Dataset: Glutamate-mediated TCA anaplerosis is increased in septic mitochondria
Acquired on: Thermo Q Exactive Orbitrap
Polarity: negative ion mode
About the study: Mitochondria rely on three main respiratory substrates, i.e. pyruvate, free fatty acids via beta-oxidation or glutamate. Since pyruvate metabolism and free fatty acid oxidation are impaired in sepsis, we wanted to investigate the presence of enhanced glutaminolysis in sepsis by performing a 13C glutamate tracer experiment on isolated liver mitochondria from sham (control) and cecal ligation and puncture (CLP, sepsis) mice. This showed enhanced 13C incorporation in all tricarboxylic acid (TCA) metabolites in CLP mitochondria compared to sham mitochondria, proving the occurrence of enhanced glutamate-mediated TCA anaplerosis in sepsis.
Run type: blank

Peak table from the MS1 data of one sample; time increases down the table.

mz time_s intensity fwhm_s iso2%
329.282 1851 1.4e6 11 -
180.176 1851 1.2e6 7 -
416.359 1852 6.1e6 23 -
371.293 1852 5.8e6 6 -
400.308 1852 2.1e6 7 -
269.261 1852 1.2e6 7 -
496.414 1852 4.5e6 7 -
380.282 1854 1.7e6 5 -
283.240 1854 3.0e6 11 -
508.414 1854 1.5e6 6 -
484.414 1854 1.5e6 11 -
344.281 1855 4.6e6 5 -
469.366 1855 3.3e6 5 -
409.345 1855 2.9e6 5 -
445.322 1855 1.8e6 5 -
427.392 1855 1.3e6 6 -
129.092 1855 1.8e6 5 -
429.335 1856 1.3e6 8 -
271.171 1856 3.8e6 6 -
476.364 1856 3.7e6 3 36
749.550 1856 3.6e6 4 -
440.387 1856 2.9e6 5 -
815.559 1856 2.1e6 5 -
767.597 1856 1.7e6 5 14
503.383 1856 1.6e6 4 -
780.591 1857 6.2e6 5 9
339.189 1857 4.9e6 3 -
500.408 1857 4.2e6 5 -
339.184 1857 2.3e6 7 -
299.260 1858 1.3e7 19 -
765.581 1858 2.4e6 13 -
111.082 1858 1.6e6 5 -
158.119 1858 1.4e6 8 -
240.234 1859 1.4e7 5 -
428.282 1859 3.4e6 7 -
369.277 1859 3.2e6 7 -
440.159 1859 2.0e6 6 -
459.345 1859 1.4e6 5 -
272.224 1859 6.8e6 6 -
455.329 1859 4.2e6 5 -
